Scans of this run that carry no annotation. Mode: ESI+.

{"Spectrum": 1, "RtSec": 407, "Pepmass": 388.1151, "mz": [176.1062, 276.1186, 148.1095, 216.0994, 134.0969, 194.1140, 108.1352, 107.0967, 149.0345, 172.1139, 298.3438, 131.0814, 124.9588, 173.0185, 302.2065, 111.0416, 241.1204, 121.0979, 230.0022, 374.1754, 122.1031, 149.0151, 222.1085, 276.1655, 158.1476, 315.2639, 243.0559, 277.1257, 299.1212, 247.9957, 278.0075, 328.2223, 296.3154, 119.0891, 296.3566, 114.0780], "rel": [999, 944, 812, 670, 637, 604, 571, 549, 549, 527, 527, 483, 472, 472, 450, 439, 428, 417, 406, 406, 395, 395, 395, 395, 373, 351, 340, 329, 318, 296, 285, 285, 274, 252, 241, 209]}

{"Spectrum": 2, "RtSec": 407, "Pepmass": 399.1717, "mz": [283.2487, 311.2832, 105.0734, 139.0677, 291.1444, 396.6755, 253.1245, 375.1539, 297.2996, 192.9032, 369.2905, 284.2645, 396.4852, 399.1728, 305.0780], "rel": [999, 846, 807, 807, 807, 673, 653, 634, 615, 577, 577, 538, 538, 538, 480]}

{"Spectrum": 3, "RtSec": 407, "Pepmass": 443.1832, "mz": [423.8262, 184.8834, 214.9913, 247.2159, 359.1227, 387.1446, 283.1716, 247.1314, 354.3187, 229.0222, 424.4246, 385.1812, 147.1044, 372.1377, 327.8546, 375.0460, 118.1051], "rel": [999, 916, 874, 853, 791, 749, 708, 687, 687, 645, 604, 521, 416, 292, 208, 187, 104]}

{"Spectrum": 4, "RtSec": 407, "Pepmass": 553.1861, "mz": [453.9425, 107.9676, 528.4440, 269.8582, 277.1752, 313.1894, 550.6383, 153.0533, 135.0011, 223.1389, 385.2007, 551.3624, 311.7891, 465.1849, 385.1656, 512.2322, 171.0945, 550.7921, 122.0327, 421.3059, 311.8945, 490.3692], "rel": [999, 922, 746, 670, 483, 417, 406, 395, 384, 373, 362, 362, 340, 340, 318, 318, 307, 307, 187, 187, 154, 55]}

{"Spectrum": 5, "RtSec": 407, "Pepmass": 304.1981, "mz": [212.2395, 264.1183, 132.0791, 204.1700, 197.8424], "rel": [999, 405, 386, 292, 47]}

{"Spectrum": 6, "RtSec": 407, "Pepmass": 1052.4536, "mz": [537.3915, 538.3937, 539.3879, 438.9636, 303.0547, 242.9504, 226.9388, 326.7780, 777.6724, 682.7748, 1048.3436, 310.0309, 383.2228, 335.8563, 371.1533, 569.7864, 987.3362, 343.6888, 378.2016, 192.9502, 282.9406, 385.9824, 749.2750, 468.8236, 1005.3410, 454.8123, 535.3292, 537.2742, 540.3964, 671.0670, 877.0915, 952.3121, 185.8210, 538.5205, 638.4805, 439.8189], "rel": [999, 426, 176, 100, 95, 87, 81, 79, 77, 76, 72, 71, 69, 67, 67, 67, 66, 64, 64, 63, 61, 59, 58, 56, 56, 54, 54, 54, 54, 53, 53, 53, 51, 51, 51, 49]}

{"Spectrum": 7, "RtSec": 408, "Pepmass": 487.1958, "mz": [263.0296, 479.0842, 309.7929, 298.8324, 381.1648, 485.3866, 178.0763, 173.0737, 405.6970, 485.3428, 343.3054, 219.1760, 456.9501, 153.9856, 352.1195, 385.1229, 432.8101, 384.2095, 412.8398, 485.1119, 300.9348, 111.8528, 199.9463, 343.1764, 200.9608, 404.1718, 431.2546, 243.9816, 361.0681, 428.9390, 397.2112, 147.0465], "rel": [999, 930, 861, 844, 827, 827, 775, 758, 758, 741, 723, 706, 706, 689, 689, 689, 672, 585, 551, 551, 534, 500, 500, 500, 465, 465, 465, 448, 431, 413, 327, 310]}

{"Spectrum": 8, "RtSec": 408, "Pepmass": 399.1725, "mz": [232.0079, 392.3511, 98.1016, 184.8971, 242.0920, 168.9717, 283.2616, 167.8611, 266.0304, 160.0934, 176.0028, 294.1203], "rel": [999, 977, 908, 908, 863, 840, 818, 682, 568, 227, 227, 182]}

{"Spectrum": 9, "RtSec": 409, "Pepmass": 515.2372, "mz": [143.0188, 115.0215, 142.9913, 149.0201, 133.0262, 165.8763, 513.3187, 111.1172, 457.3374, 145.0190, 448.1521, 233.0884, 513.4225, 289.1749, 483.3804, 282.0543, 225.0400, 104.9960, 315.1298, 242.8513, 369.8686, 275.9507, 484.2954, 512.2504, 333.1266, 345.8250, 301.0038, 357.1419, 371.1673, 347.7598, 138.0207, 325.0930], "rel": [999, 876, 826, 703, 641, 641, 629, 604, 592, 530, 518, 506, 481, 469, 456, 444, 432, 419, 419, 407, 407, 370, 358, 308, 296, 296, 259, 247, 210, 197, 185, 86]}

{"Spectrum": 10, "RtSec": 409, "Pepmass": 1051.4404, "mz": [537.3940, 538.3972, 539.3871, 540.4234, 385.1776, 499.1550, 370.1902, 241.9186, 475.8573, 585.8658, 536.3017, 846.9468, 485.1104, 535.4539, 540.3561, 313.2988, 553.4020, 667.1394, 249.8486, 537.4730, 539.1354, 540.3923, 757.8752, 371.1711, 719.3124, 911.1199, 536.9011, 410.3686, 423.0074, 603.0392, 704.9933, 738.7330, 533.0526, 540.4115, 387.2193, 420.8530], "rel": [999, 488, 189, 101, 83, 73, 70, 67, 67, 64, 62, 62, 61, 61, 61, 59, 59, 59, 58, 58, 56, 56, 56, 54, 54, 54, 52, 49, 49, 49, 49, 48, 46, 46, 45, 45]}

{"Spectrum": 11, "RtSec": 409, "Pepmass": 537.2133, "mz": [447.7768, 267.1220, 129.9808, 423.9450, 151.0703, 392.9108, 411.1306, 479.3540, 504.3215, 242.1166, 457.4094, 302.2411, 214.8833, 268.2324, 168.0596, 217.0096, 534.4086, 338.7879, 234.2352, 186.8860, 505.3366, 177.1134, 291.1410, 337.3279, 535.4627, 253.1879, 261.1059, 286.1338, 148.8451, 432.9546, 533.8382, 370.2052, 534.3257, 259.9879, 385.1734, 322.8610], "rel": [999, 874, 803, 803, 785, 785, 767, 767, 767, 749, 749, 731, 713, 713, 696, 696, 696, 678, 642, 624, 624, 606, 606, 606, 606, 589, 571, 571, 553, 553, 553, 535, 517, 500, 482, 446]}

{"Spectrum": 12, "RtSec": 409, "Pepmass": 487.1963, "mz": [444.2125, 231.1385, 149.8399, 204.0818, 485.0876, 304.2165, 447.9874, 485.1035, 485.3950, 288.1704, 240.2651, 463.4095, 383.1722, 442.5320, 484.5272, 426.1115, 434.4177, 484.2994, 483.9491, 456.2395, 247.2002, 301.1417, 386.9410, 439.8690, 464.2453, 485.1160, 397.6870, 482.3086, 277.0327, 262.9519, 485.3643], "rel": [999, 963, 928, 856, 803, 785, 731, 713, 696, 678, 642, 624, 589, 589, 589, 571, 571, 571, 553, 535, 517, 500, 482, 464, 446, 446, 428, 410, 393, 357, 303]}

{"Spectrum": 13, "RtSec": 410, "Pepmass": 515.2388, "mz": [143.0156, 189.0499, 327.8402, 158.9646, 101.0748, 510.8367, 115.0238, 143.1531, 184.8861, 233.0821, 235.0583, 249.1819, 144.0283, 128.9482, 295.2168, 211.1130, 276.7976, 306.0487, 297.0903, 165.8813, 390.1894, 435.1606, 311.2481, 163.1854, 510.4859, 348.7140, 377.7934], "rel": [999, 384, 384, 369, 348, 326, 319, 282, 282, 268, 261, 261, 253, 239, 239, 224, 210, 203, 188, 152, 152, 145, 138, 109, 58, 36, 36]}

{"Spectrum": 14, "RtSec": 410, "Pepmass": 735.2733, "mz": [733.4658, 604.3541, 385.0133, 456.3246, 102.0938, 261.0705, 265.9685, 135.0036, 267.7603, 385.1790, 273.8814, 391.2516, 332.4001, 662.8891, 328.1466, 651.7245, 711.2529, 409.2724, 217.0829, 537.2189, 226.9577, 564.0667, 309.1239, 349.2903, 396.2119, 225.8496, 352.9900, 533.7141, 371.1555, 465.8333, 562.5598, 191.0693, 653.3973, 556.9421, 561.8330, 673.4562], "rel": [999, 841, 824, 824, 806, 806, 806, 789, 754, 701, 666, 666, 631, 631, 613, 613, 613, 596, 578, 578, 526, 508, 491, 491, 491, 455, 403, 403, 385, 385, 385, 350, 350, 315, 298, 280]}

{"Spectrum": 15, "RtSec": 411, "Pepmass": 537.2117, "mz": [524.7667, 189.1646, 144.0807, 128.9554, 397.0912, 124.1102, 190.1238, 501.2950, 335.2725, 504.8349, 121.1043, 394.2646, 370.2085, 249.8574, 253.8815, 357.1373, 372.2178, 378.1740, 217.1471, 260.8933, 164.9186, 171.1515, 248.1364, 503.1906, 143.0148, 531.3112, 385.1924, 439.3300, 535.3422, 367.2237, 271.1934, 297.1310, 529.5923], "rel": [999, 910, 892, 874, 821, 803, 803, 803, 785, 767, 749, 749, 731, 714, 714, 696, 696, 678, 660, 660, 642, 607, 589, 571, 553, 517, 464, 464, 428, 410, 339, 321, 303]}

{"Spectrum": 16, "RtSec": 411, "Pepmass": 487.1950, "mz": [178.0839, 204.0986, 304.8691, 139.9891, 151.1386, 278.9869, 428.6660, 191.0223, 408.0245, 173.0628, 218.1131, 213.9300, 339.3079, 229.1183, 418.7641, 406.0610, 133.0734, 267.1216, 177.1025, 245.1202, 484.3776, 163.0733, 292.0140, 386.9443, 373.2860, 219.1107, 275.7881, 203.0224, 350.1906, 204.0730, 219.7475, 160.0729], "rel": [999, 950, 899, 849, 849, 833, 766, 750, 750, 716, 700, 666, 666, 650, 650, 633, 616, 583, 550, 550, 550, 516, 450, 450, 433, 416, 400, 300, 300, 233, 183, 117]}

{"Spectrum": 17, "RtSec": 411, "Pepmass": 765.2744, "mz": [537.4164, 476.8162, 250.1879, 538.4290, 352.8250, 405.2032, 323.9880, 537.3842, 498.3182, 249.1532, 385.2314, 594.0735, 184.8886, 602.0168, 538.3857, 762.4720, 447.8435, 361.9793, 503.3022, 587.8660, 638.8467, 685.7258, 478.9133, 763.5110, 412.8955, 665.2988, 406.7391, 347.7850, 490.8292, 763.5496, 662.6832, 205.0579, 521.1392, 575.3624, 763.0657, 692.4655], "rel": [999, 737, 722, 707, 691, 691, 676, 661, 645, 614, 614, 614, 599, 599, 584, 568, 553, 538, 522, 522, 522, 507, 476, 476, 461, 461, 446, 430, 430, 430, 415, 400, 400, 400, 400, 384]}

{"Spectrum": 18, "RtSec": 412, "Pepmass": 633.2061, "mz": [369.1982, 433.8365, 311.9644, 185.1539, 403.8382, 226.9424, 631.3932, 521.3192, 158.9594, 305.1541, 493.3634, 411.2713, 513.4078, 630.5883, 448.2775, 449.0490, 111.0415, 295.1309, 310.9247, 495.1016, 291.0829, 563.3570, 302.8187, 163.1114, 623.5759, 508.9843, 519.3823, 565.3192, 622.9946, 453.2806, 617.3195, 199.2064], "rel": [999, 979, 959, 917, 897, 836, 836, 816, 754, 754, 734, 694, 694, 694, 673, 673, 653, 653, 653, 632, 612, 612, 591, 571, 571, 530, 530, 489, 489, 306, 285, 204]}

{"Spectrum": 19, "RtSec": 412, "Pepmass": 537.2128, "mz": [534.3434, 253.0165, 383.1678, 236.1700, 284.3245, 261.9037, 262.9484, 325.0170, 201.1494, 371.1473, 492.3472, 129.9888, 301.1344, 411.2189, 171.0578, 241.1324, 391.4519, 343.1314, 385.8020, 370.2104, 439.5011, 424.2395, 332.2219], "rel": [999, 753, 753, 722, 722, 646, 630, 615, 584, 584, 569, 553, 553, 538, 507, 477, 446, 430, 415, 384, 384, 369, 353]}

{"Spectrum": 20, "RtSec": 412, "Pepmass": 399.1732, "mz": [254.1638, 321.1890, 301.1413, 157.0256, 202.8948, 310.3214, 236.9261, 283.2550, 184.8886, 286.2238, 357.1486, 228.0441, 292.0787], "rel": [999, 890, 799, 781, 654, 618, 563, 509, 491, 436, 436, 91, 91]}

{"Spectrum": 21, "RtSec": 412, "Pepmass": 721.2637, "mz": [119.0977, 304.7509, 525.2774, 152.1680, 292.8956, 331.1707, 104.0110, 284.8147, 184.8967, 611.8231, 611.8920, 385.1718, 312.8826, 333.1912, 226.9364, 296.8910, 387.8649, 719.4870, 707.1442, 619.2595, 374.3058, 470.8333, 525.4371, 359.8921, 527.2590, 603.5364, 574.9567, 717.4544, 183.0071, 574.1648, 634.3774, 547.0749, 572.5255, 618.4376, 672.6240, 615.5159], "rel": [999, 927, 927, 872, 872, 872, 854, 854, 836, 818, 799, 781, 727, 727, 690, 654, 654, 654, 636, 581, 563, 563, 563, 545, 545, 545, 527, 527, 418, 418, 418, 381, 381, 381, 381, 363]}

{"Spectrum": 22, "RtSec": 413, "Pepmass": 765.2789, "mz": [537.3939, 269.8512, 374.3058, 134.9975, 219.1342, 334.7953, 250.1731, 435.0811, 273.1798, 129.9829, 422.9533, 761.5051, 226.9663, 297.0968, 615.1605, 252.8772, 303.2345, 403.1825, 538.3879, 268.3102, 496.7777, 763.5159, 339.2089, 479.0788, 545.5537, 161.0237, 342.1735, 184.8886, 561.2427, 433.2523, 536.6785, 609.3297, 385.1846, 452.7596, 693.5029, 249.1093], "rel": [999, 918, 838, 789, 789, 789, 773, 741, 693, 677, 677, 661, 628, 612, 612, 596, 564, 564, 548, 532, 516, 516, 500, 500, 483, 467, 467, 435, 403, 387, 387, 370, 338, 338, 322, 258]}

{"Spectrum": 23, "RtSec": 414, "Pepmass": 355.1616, "mz": [195.1736, 133.1010, 353.3449, 142.9387], "rel": [999, 940, 627, 509]}

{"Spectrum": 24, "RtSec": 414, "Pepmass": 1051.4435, "mz": [537.3937, 538.3958, 539.3938, 369.1945, 447.2373, 540.3948, 807.2019, 156.0569, 274.8438, 478.6826, 539.2915, 138.0906, 537.3013, 280.7850, 540.7715, 819.8154, 355.2817, 366.3738, 226.9489, 383.1211, 453.1833, 534.2055, 537.9912, 371.1627, 373.9402, 464.5493, 528.0912, 539.3206, 320.2659, 498.5361, 509.2180, 536.9575, 537.1480, 539.5549, 540.3550, 727.0020], "rel": [999, 315, 110, 48, 32, 32, 32, 31, 31, 29, 29, 28, 28, 26, 26, 26, 25, 25, 24, 24, 24, 24, 24, 23, 23, 23, 23, 23, 22, 22, 22, 22, 22, 22, 22, 22]}

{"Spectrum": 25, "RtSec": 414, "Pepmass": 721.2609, "mz": [539.1760, 537.3981, 493.1691, 347.1469, 683.2109, 175.9576, 226.9439, 583.5311, 633.2302, 196.0866, 164.9212, 654.4297, 565.1584, 661.4697, 120.9620, 631.9437, 491.8617, 718.3345, 265.9682, 288.1531, 383.1717, 413.9802, 474.7846, 175.0321, 267.9714, 400.8401, 697.3765, 497.8520, 541.7717, 361.7371, 173.0916, 372.2755, 676.4855, 250.1816, 437.8463, 717.4173], "rel": [999, 809, 775, 741, 741, 672, 672, 672, 672, 655, 637, 637, 620, 620, 603, 603, 586, 586, 568, 568, 568, 568, 551, 534, 534, 534, 500, 482, 482, 465, 448, 431, 413, 396, 344, 344]}

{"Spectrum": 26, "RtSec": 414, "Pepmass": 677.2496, "mz": [184.8913, 371.1704, 537.3981, 527.3550, 252.8781, 211.0087, 226.9484, 343.1167, 481.2659, 431.9980, 628.1419, 642.9281, 545.3911, 619.6758, 362.8925, 388.0179, 203.0593, 358.1198, 355.2780, 562.7527, 271.9642, 315.1928, 537.3658, 247.2750, 291.1305, 471.0580, 605.5135, 414.4946, 673.5174, 481.3381, 546.0374, 344.7888, 666.0846, 674.3958, 573.3688, 675.4609], "rel": [999, 961, 961, 922, 903, 884, 865, 865, 845, 807, 807, 788, 749, 749, 711, 711, 653, 653, 634, 634, 615, 615, 615, 596, 576, 576, 576, 557, 557, 538, 538, 519, 519, 500, 480, 480]}

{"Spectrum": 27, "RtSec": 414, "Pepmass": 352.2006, "mz": [205.0893, 99.0559, 295.0626, 113.0767, 268.1082, 211.2021, 171.9910, 349.1838, 334.1547, 145.9069, 163.1547, 290.1770, 143.0862, 350.1944, 131.0789], "rel": [999, 916, 895, 874, 853, 812, 728, 687, 645, 624, 603, 500, 416, 416, 187]}

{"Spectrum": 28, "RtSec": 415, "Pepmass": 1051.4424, "mz": [537.3934, 538.3985, 539.4004, 540.4011, 402.3204, 257.1812, 205.1980, 399.8531, 337.8801, 361.9155, 282.9507, 288.9278, 533.1442, 540.4481, 704.6178, 516.3893, 359.2209, 673.6992, 307.9280, 359.4397, 408.4233, 631.8695, 933.1437, 249.7383, 273.1812, 351.9550, 535.9604, 537.2344, 541.4031, 692.6133, 720.3373, 677.4859, 292.7054, 359.9455, 435.1898, 494.7799], "rel": [999, 430, 171, 47, 30, 29, 26, 25, 25, 25, 24, 24, 24, 24, 24, 23, 23, 23, 22, 22, 22, 22, 22, 22, 22, 22, 22, 22, 22, 22, 22, 21, 21, 21, 21, 21]}

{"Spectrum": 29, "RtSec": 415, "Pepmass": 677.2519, "mz": [392.3114, 537.3785, 133.0829, 511.1788, 674.4174, 308.2847, 406.1219, 536.8454, 675.5093, 447.2758, 371.1601, 651.6232, 135.0023, 280.9522, 123.9353, 372.1647, 612.3160, 184.8862, 418.2559, 481.2471, 543.1446, 538.4003, 107.9615, 562.2767, 327.8187, 361.1549, 367.2281, 320.1560, 407.1975, 569.3734, 589.3687, 636.5509], "rel": [999, 381, 347, 333, 326, 312, 312, 312, 305, 298, 291, 284, 277, 277, 270, 263, 263, 257, 257, 243, 243, 236, 222, 222, 215, 215, 215, 194, 187, 187, 187, 187]}

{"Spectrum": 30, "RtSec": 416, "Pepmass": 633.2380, "mz": [537.2928, 252.9663, 518.5127, 437.2441, 353.1210, 230.9207, 403.8308, 328.1899, 110.0435, 332.1463, 226.9487, 565.3201, 118.9741, 530.3859, 631.4694, 189.1594, 329.1028, 567.0534, 246.2062, 591.3942, 583.6233, 631.5894, 391.3974, 399.3876, 416.8406, 126.8459, 349.1937, 395.2182, 445.2745, 518.9207, 591.4385, 631.3893], "rel": [999, 945, 874, 839, 821, 767, 749, 731, 714, 714, 678, 660, 642, 642, 642, 607, 607, 589, 571, 553, 535, 517, 500, 500, 500, 482, 482, 464, 410, 339, 339, 339]}

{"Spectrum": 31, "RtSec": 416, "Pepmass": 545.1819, "mz": [282.2548, 207.1326, 445.3039, 405.7730, 325.0570, 379.2049, 543.3858, 106.9485, 135.0026, 195.0710, 186.1196, 158.9671, 264.9244, 274.1253, 171.0321, 267.9978, 268.1705, 504.9342, 489.2615, 229.9117, 513.3365], "rel": [999, 921, 862, 803, 783, 783, 783, 764, 764, 744, 725, 685, 685, 607, 548, 509, 509, 470, 451, 196, 157]}

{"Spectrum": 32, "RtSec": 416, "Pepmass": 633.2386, "mz": [306.1842, 631.6041, 156.9534, 278.1336, 318.9355, 158.9671, 284.8151, 154.8090, 437.2383, 376.0179, 216.9187, 320.8506, 563.1169, 574.9432, 226.9516, 468.8667, 271.1446, 301.0761, 182.8943, 230.9414, 343.0286, 631.4444, 447.2041, 490.1598, 390.1972, 504.3080, 371.1669, 216.1367, 577.6753, 387.1289, 496.9292, 365.1371, 629.4052, 629.5300, 572.6642, 265.1122], "rel": [999, 946, 892, 857, 857, 839, 821, 785, 767, 732, 714, 714, 714, 714, 696, 678, 660, 660, 642, 625, 625, 625, 607, 607, 589, 589, 553, 500, 500, 464, 464, 446, 410, 410, 375, 357]}

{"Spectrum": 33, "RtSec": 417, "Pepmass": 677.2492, "mz": [496.2684, 265.1511, 614.3569, 553.2751, 511.1156, 478.3653, 190.0198, 307.0592, 218.9313, 132.9841, 331.8705, 594.0452, 387.2738, 135.0069, 273.0717, 394.8897, 431.1798, 539.4030, 284.2669, 533.0291, 538.3942, 615.3587, 350.1314, 413.8956, 525.0683, 175.9630, 675.4306, 184.8969, 200.9521, 361.2342, 675.4927, 338.8502, 236.9693, 190.8960, 524.2432, 381.1761], "rel": [999, 960, 960, 922, 826, 807, 768, 749, 710, 691, 691, 691, 672, 653, 653, 634, 634, 634, 614, 614, 614, 614, 595, 595, 595, 576, 576, 557, 557, 557, 557, 538, 519, 423, 307, 288]}

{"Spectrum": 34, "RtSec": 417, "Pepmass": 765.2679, "mz": [537.3975, 355.8751, 467.3079, 349.2940, 288.9209, 376.8867, 382.0859, 226.9468, 344.8889, 371.1554, 164.9112, 384.7321, 632.4948, 240.9690, 538.3981, 761.4457, 245.0115, 185.8861, 331.2545, 427.2667, 516.8144, 537.1265, 539.4079, 382.8839, 538.4327, 547.1686, 597.3338, 641.7635, 702.5059, 762.6489, 491.2973, 557.5106, 432.2840, 448.3708, 471.7585, 720.4705], "rel": [999, 602, 602, 589, 564, 500, 500, 474, 474, 474, 461, 461, 461, 435, 435, 435, 422, 410, 410, 397, 397, 397, 397, 371, 359, 359, 346, 346, 346, 333, 320, 320, 307, 295, 282, 282]}

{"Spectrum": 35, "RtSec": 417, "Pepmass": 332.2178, "mz": [274.0768, 246.0902, 303.0997, 206.8663, 240.2712, 221.0804, 273.0783, 191.0775, 305.0919, 244.0715, 317.0687, 205.0867, 258.0596, 301.1935, 276.1092, 205.9055, 302.0819, 228.0654, 194.0604, 289.1611, 303.0685, 225.7464], "rel": [999, 760, 619, 500, 489, 467, 467, 456, 434, 412, 412, 402, 380, 369, 358, 337, 326, 304, 271, 271, 261, 54]}

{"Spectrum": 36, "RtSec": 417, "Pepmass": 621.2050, "mz": [619.4369, 207.7919, 191.0665, 226.9486, 146.9354, 577.3557, 107.9635, 598.6917, 158.9621, 230.9993, 278.2099, 522.3400, 245.9844, 242.9628, 244.8339, 409.1435, 619.3346, 335.1053, 510.2655, 607.6956, 608.2059, 558.9966, 240.9535, 309.9923, 537.4135, 222.9487, 602.2568, 170.9253, 599.8806, 261.0673, 538.4004, 579.3372, 488.3490, 558.3850, 239.2973, 124.1414], "rel": [999, 395, 380, 373, 358, 343, 336, 336, 328, 320, 313, 298, 283, 261, 261, 253, 253, 246, 239, 239, 239, 231, 224, 224, 216, 201, 194, 186, 179, 164, 164, 164, 112, 112, 104, 97]}

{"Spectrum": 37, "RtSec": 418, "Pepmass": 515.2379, "mz": [143.0159, 115.0193, 243.9439, 104.9978, 156.9483, 275.1706, 458.3416, 490.3092, 134.0372, 161.0237, 205.9482, 161.1248, 133.0276, 145.0212, 144.0163, 155.0516, 482.3037, 244.9022, 260.8549, 295.1344, 143.9064, 252.9960], "rel": [999, 492, 274, 264, 248, 248, 243, 243, 238, 233, 228, 176, 171, 171, 166, 166, 160, 140, 140, 119, 78, 26]}

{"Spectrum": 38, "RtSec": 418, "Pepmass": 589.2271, "mz": [510.5709, 226.1040, 385.1778, 393.2077, 587.6443, 579.7872, 132.9909, 537.7213, 301.1483, 377.7369, 516.3118, 210.2029, 325.0996, 516.3435, 394.6956, 231.7317, 430.7249, 388.7789, 570.5510, 309.3161, 540.0915, 214.9093, 461.3590, 546.3585, 584.4691, 142.1379, 499.4876, 403.2027, 310.1322, 420.4318, 577.2452, 216.9214, 374.8336, 545.3633, 501.3398, 557.5477], "rel": [999, 885, 885, 868, 868, 819, 786, 786, 737, 721, 688, 655, 655, 655, 639, 606, 606, 590, 590, 573, 573, 557, 557, 557, 557, 540, 540, 524, 508, 508, 491, 475, 459, 459, 426, 426]}

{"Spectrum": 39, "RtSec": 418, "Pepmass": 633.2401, "mz": [158.9669, 514.0576, 226.9335, 163.0305, 184.8818, 252.8742, 367.2353, 413.3447, 128.9593, 437.2261, 555.3740, 552.1329, 614.3169, 239.0078, 301.1449, 385.1808, 407.2090, 381.3040, 599.4024, 454.6590, 588.8801, 563.3572, 277.1815, 481.0719, 564.6382, 507.2977, 309.2776, 158.9895, 537.4028, 227.9480, 631.4836], "rel": [999, 808, 691, 647, 647, 617, 617, 602, 573, 573, 573, 544, 544, 529, 529, 485, 470, 455, 455, 441, 441, 426, 411, 382, 382, 279, 250, 220, 206, 191, 191]}

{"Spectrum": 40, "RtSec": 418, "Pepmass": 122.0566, "mz": [106.0631, 107.0719, 108.0027], "rel": [999, 586, 106]}

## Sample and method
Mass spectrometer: maXis
Method: Bruker maXis qTOF, C18, positive ESI, data-dependent MS/MS
Material: 3-Methoxy-dictamnine-4-(2,3,4-trimethoxy)-benzoic acid
Extract: methanol
Run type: standard
Project: Pretwick Phytochemical Library (NIH)
